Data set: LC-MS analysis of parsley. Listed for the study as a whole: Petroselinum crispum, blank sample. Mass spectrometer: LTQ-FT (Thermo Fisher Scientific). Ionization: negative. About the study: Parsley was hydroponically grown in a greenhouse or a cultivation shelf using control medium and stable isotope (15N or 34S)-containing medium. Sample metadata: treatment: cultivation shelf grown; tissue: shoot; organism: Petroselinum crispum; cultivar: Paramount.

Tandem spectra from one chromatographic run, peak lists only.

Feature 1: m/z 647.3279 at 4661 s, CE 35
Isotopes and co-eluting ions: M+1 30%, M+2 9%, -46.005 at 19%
601.239 100
629.423 10

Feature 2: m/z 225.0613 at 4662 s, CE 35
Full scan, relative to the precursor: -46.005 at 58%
162.983 3
165.042 3
179.064 37
207.030 100
209.122 15

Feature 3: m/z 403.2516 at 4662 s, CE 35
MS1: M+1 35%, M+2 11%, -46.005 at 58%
309.281 3
321.200 4
332.185 3
339.316 47
357.128 100
359.180 5
374.861 4
385.173 36

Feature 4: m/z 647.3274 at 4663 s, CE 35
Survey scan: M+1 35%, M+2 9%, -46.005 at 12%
601.332 100

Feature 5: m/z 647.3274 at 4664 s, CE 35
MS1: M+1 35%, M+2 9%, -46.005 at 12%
371.230 4
479.448 6
498.208 7
563.304 3
576.363 3
601.530 9
602.221 100
606.168 8
612.221 3
616.336 5
630.782 3

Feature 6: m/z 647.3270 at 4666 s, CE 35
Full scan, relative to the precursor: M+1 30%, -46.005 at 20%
277.153 3
549.227 3
566.357 5
570.304 3
588.216 4
602.396 100
632.236 6
639.584 5

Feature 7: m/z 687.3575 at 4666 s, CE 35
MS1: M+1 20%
259.165 16
323.217 19
327.144 28
329.110 16
439.289 59
473.138 17
485.179 100
500.379 26
537.340 20
580.548 34
602.721 18
605.286 22
624.301 19
641.129 93
643.617 24
653.589 21
664.505 27
669.643 24

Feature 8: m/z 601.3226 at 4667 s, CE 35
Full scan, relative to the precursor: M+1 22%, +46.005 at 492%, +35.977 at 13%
277.264 32
291.199 3
323.226 17
341.153 100
453.417 4
518.829 4
555.470 6
557.513 8
563.180 11
583.525 7

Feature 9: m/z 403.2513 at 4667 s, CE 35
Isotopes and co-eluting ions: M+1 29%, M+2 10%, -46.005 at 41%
134.875 4
277.288 5
291.329 4
319.044 3
319.849 3
321.313 5
331.156 8
339.281 100
357.144 72
359.357 4
360.161 7
371.127 7
385.455 32

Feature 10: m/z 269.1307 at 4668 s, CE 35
149.042 11
151.073 6
163.063 5
183.200 4
198.984 3
201.044 10
207.061 11
209.991 7
223.106 100
225.169 37
226.025 5
227.070 11
233.407 4
251.151 31
254.097 19

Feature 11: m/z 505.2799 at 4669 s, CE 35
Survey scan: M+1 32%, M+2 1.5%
145.057 7
413.323 55
431.348 100

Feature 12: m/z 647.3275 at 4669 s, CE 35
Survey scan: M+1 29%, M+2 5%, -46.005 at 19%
481.366 3
585.338 3
602.251 100
604.109 4

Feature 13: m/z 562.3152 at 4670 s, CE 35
269.147 52
311.212 3
431.162 12
443.215 7
502.361 100
516.191 3

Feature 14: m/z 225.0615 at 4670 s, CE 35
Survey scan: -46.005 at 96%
179.074 37
197.071 5
207.115 100
208.993 7

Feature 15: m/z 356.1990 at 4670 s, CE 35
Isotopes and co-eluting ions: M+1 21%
135.897 9
188.052 38
189.026 14
205.060 29
214.207 67
215.181 22
219.201 14
220.173 26
241.279 10
271.286 7
273.202 17
281.245 6
299.289 7
311.973 16
328.267 42
338.334 100
340.262 6
341.255 37

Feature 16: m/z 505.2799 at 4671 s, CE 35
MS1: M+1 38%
144.919 6
413.357 54
431.393 100

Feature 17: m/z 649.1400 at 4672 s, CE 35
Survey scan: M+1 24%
185.007 4
361.313 5
454.503 4
565.484 4
584.371 4
588.434 5
601.299 4
602.410 35
603.352 12
605.262 100
613.342 8
630.706 4
631.624 9

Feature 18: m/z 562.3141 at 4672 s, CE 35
269.148 13
502.319 100

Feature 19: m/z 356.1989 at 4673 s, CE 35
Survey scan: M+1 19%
165.108 11
167.036 7
175.118 8
188.086 30
189.155 11
202.121 14
205.187 29
213.069 29
214.173 97
215.150 15
219.134 16
220.159 27
241.053 12
299.219 8
312.179 9
328.278 25
338.226 100
341.259 22

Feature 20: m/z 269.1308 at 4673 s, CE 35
150.986 8
183.231 4
197.003 9
207.166 11
223.005 100
225.170 38
226.240 3
226.962 7
251.161 18
253.960 10

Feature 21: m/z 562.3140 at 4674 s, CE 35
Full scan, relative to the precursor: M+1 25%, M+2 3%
269.177 11
502.331 100

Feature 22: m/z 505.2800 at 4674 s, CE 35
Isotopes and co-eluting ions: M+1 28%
145.044 6
413.335 41
431.347 100

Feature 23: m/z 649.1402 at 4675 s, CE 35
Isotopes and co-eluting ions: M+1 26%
393.360 3
430.271 3
432.440 5
447.233 4
456.684 3
584.996 7
602.368 32
603.377 15
605.358 100
629.021 4
630.750 7
631.567 4

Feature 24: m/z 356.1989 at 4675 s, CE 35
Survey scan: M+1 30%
134.973 15
167.027 5
188.145 23
189.136 16
202.200 7
205.254 27
213.047 19
214.038 100
215.075 7
219.129 15
220.073 24
280.861 5
299.223 6
328.199 29
337.372 21
338.345 87
339.249 6
341.340 27

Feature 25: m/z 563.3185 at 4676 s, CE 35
269.140 75
431.238 13
443.148 3
502.320 15
503.368 100
545.307 4

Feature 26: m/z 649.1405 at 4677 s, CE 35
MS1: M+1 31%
487.334 5
516.299 4
602.176 20
602.930 4
603.730 8
604.398 7
605.327 100
613.247 6
630.971 10
631.658 5

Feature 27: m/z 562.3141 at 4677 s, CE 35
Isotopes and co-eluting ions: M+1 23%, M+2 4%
269.143 55
270.191 4
311.159 4
431.284 9
502.443 24
503.430 100

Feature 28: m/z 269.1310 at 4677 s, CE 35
149.052 7
159.001 3
180.872 4
182.919 6
201.106 14
207.186 3
223.137 100
225.213 34
226.132 4
227.128 6
254.149 5

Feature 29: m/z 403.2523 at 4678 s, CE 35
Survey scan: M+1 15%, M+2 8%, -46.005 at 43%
152.931 4
307.258 4
315.334 4
333.370 3
339.310 66
355.313 9
357.208 100
359.338 4
371.257 3
375.367 4
385.223 34
387.209 8
388.119 3

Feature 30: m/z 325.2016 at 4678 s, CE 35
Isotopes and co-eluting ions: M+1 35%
307.311 100

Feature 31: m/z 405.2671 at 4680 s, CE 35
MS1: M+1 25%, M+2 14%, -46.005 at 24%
333.157 4
341.406 27
358.751 15
359.370 100
386.854 6

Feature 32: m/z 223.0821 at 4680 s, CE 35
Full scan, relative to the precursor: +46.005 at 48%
163.057 100
179.088 4

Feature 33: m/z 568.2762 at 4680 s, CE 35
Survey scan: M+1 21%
195.021 7
257.870 8
272.296 4
312.374 5
366.392 6
417.508 4
471.985 11
494.945 14
497.005 20
505.412 100
507.870 5
521.624 15
522.469 7
523.553 13
532.260 5
549.646 19
550.767 15
554.187 5

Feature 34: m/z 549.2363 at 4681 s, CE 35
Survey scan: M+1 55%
165.125 8
207.001 25
221.821 10
225.067 100
226.225 4
232.057 4
299.120 81
317.265 8
442.261 4
447.309 4
488.945 10
493.216 6
497.698 5
503.178 14
505.010 8
517.237 4
521.407 4
531.192 12

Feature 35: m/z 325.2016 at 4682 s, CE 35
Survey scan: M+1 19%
183.092 4
307.302 100

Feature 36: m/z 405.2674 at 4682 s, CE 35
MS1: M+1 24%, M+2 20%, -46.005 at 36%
341.383 32
359.307 100
387.342 24

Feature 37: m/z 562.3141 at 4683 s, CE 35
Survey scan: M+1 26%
269.181 17
270.188 21
432.433 5
502.455 11
503.401 27
504.378 100

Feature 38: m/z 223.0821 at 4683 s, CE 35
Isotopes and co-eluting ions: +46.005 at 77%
162.987 100

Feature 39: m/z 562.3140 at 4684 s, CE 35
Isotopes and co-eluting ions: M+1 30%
269.230 16
270.172 17
432.299 5
502.315 11
503.569 26
504.464 100

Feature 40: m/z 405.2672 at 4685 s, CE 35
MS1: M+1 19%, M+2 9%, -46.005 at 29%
341.256 23
359.300 100
387.116 10

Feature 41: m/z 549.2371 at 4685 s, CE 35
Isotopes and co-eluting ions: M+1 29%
165.096 4
207.002 15
224.944 50
249.193 6
299.102 100
300.087 3
317.175 8
484.953 6
491.453 5
503.572 5
505.538 4
531.598 4

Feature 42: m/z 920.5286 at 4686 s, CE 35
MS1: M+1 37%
512.889 45
642.028 26
652.386 23
709.343 56
712.245 51
727.286 32
803.565 31
809.502 70
828.434 38
832.936 88
836.226 24
857.787 96
869.634 100
874.144 90
884.565 90
888.586 35
902.190 34
916.076 19

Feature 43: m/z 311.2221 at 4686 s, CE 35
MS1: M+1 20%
171.101 20
181.187 5
183.134 9
201.223 15
249.316 6
267.201 3
275.247 12
293.266 100

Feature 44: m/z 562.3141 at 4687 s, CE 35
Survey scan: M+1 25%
269.037 7
270.247 9
432.219 4
502.463 8
503.439 16
504.359 100

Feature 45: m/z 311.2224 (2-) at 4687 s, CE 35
171.043 27
182.983 6
185.136 3
201.160 19
275.225 17
293.237 100

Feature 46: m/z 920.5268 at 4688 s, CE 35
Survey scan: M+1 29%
478.954 31
636.328 20
748.453 100
797.578 59
842.574 79
852.695 93
854.238 40
874.027 70
876.241 58
902.572 23
903.799 35

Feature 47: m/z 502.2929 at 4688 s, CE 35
224.010 3
277.323 100
456.203 6

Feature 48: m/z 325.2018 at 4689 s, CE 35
307.266 100

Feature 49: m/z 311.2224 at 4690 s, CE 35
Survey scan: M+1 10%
155.118 4
171.100 39
183.132 7
185.101 5
201.152 21
267.133 5
293.309 100

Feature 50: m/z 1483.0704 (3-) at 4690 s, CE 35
1124.646 49
1226.160 62
1478.067 100

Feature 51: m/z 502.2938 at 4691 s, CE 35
277.336 100
456.188 5

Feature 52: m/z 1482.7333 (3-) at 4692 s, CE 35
1150.900 100
1399.971 11
1445.823 71

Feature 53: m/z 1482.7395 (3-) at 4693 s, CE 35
1138.272 55
1157.792 34
1410.745 22
1464.133 100
1501.066 64

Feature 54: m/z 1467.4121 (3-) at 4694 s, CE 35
1295.778 12
1310.348 9
1351.172 4
1428.541 11
1432.566 14
1437.287 6
1438.484 100
1439.347 3
1443.145 27
1447.256 31
1453.042 12
1943.754 6
1944.433 6
1966.203 11

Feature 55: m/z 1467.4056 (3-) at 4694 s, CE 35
1295.642 14
1310.290 13
1350.890 4
1362.740 4
1409.932 3
1422.479 4
1428.408 10
1432.250 19
1436.886 12
1438.309 100
1441.233 4
1442.898 19
1447.123 41
1452.919 18
1829.370 8
1943.734 14
1956.701 4
1965.628 12

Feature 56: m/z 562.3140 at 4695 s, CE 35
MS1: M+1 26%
502.328 100

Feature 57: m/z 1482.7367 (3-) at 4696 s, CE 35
1250.814 25
1271.037 15
1323.175 100

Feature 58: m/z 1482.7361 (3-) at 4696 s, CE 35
1267.046 57
1453.394 100
1465.942 42

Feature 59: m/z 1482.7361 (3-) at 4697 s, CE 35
1462.006 100

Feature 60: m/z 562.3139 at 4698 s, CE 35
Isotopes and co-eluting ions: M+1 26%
502.346 100

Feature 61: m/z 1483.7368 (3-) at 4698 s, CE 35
891.800 91
909.275 88
923.139 100
1209.779 35
1828.044 35

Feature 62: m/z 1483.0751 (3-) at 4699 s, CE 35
1039.567 100
1858.307 81

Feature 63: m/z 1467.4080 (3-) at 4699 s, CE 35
1295.635 17
1310.201 11
1362.507 5
1409.801 4
1414.222 4
1428.330 4
1432.143 10
1432.801 6
1438.300 100
1439.242 7
1442.871 9
1443.507 11
1447.214 62
1453.039 17
1578.829 6
1944.236 12
1965.486 12
1966.155 4

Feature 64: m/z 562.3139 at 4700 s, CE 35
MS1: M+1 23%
502.344 100

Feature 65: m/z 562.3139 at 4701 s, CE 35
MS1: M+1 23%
269.038 20
502.483 32
503.457 100

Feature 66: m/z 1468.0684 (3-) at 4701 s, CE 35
1285.513 5
1295.652 14
1310.216 11
1425.213 4
1428.334 10
1432.556 11
1437.196 7
1438.301 100
1442.999 31
1447.053 25
1452.911 10
1594.477 4
1829.220 7
1935.161 4
1943.779 9
1965.664 9
1966.501 4

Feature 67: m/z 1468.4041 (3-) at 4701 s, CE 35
1285.770 3
1295.837 17
1310.393 8
1351.241 6
1428.648 13
1432.613 15
1433.296 5
1437.252 10
1438.503 100
1439.412 3
1441.428 4
1443.176 23
1447.203 32
1453.037 14
1829.221 6
1943.704 10
1944.489 6
1965.963 13

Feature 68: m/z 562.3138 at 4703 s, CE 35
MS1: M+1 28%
269.090 25
431.077 4
502.566 29
503.361 100

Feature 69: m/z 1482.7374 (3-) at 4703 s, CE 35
1103.766 73
1401.464 10
1411.668 21
1449.556 100
1454.121 12
1866.790 33

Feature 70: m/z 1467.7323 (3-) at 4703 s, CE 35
869.611 35
1350.782 100
1353.840 16
1365.045 29
1411.478 42
1425.021 22
1428.313 72
1432.629 50
1437.947 91
1442.758 57
1446.860 46
1452.734 18
1578.865 17
1653.504 25
1829.108 57
1835.947 25
1943.662 50
1965.415 55

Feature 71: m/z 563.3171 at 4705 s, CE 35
269.144 35
431.158 7
502.837 49
503.511 100

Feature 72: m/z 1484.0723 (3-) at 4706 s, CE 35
482.110 8
1275.736 20
1343.893 100
1403.401 27
1460.341 17
1495.162 69
1974.172 16

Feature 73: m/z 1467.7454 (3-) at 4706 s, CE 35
1295.498 26
1309.951 6
1340.868 8
1351.078 7
1365.832 7
1425.104 8
1431.997 19
1437.101 13
1438.053 100
1442.727 25
1443.736 6
1445.419 8
1446.837 42
1452.804 29
1851.132 11
1904.653 6
1943.410 16
1965.638 19

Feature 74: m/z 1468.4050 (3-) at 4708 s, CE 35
1295.802 15
1310.294 7
1351.158 5
1428.307 7
1428.920 4
1432.552 13
1437.195 7
1438.513 100
1443.233 25
1447.217 38
1453.207 11
1944.069 13
1965.851 9
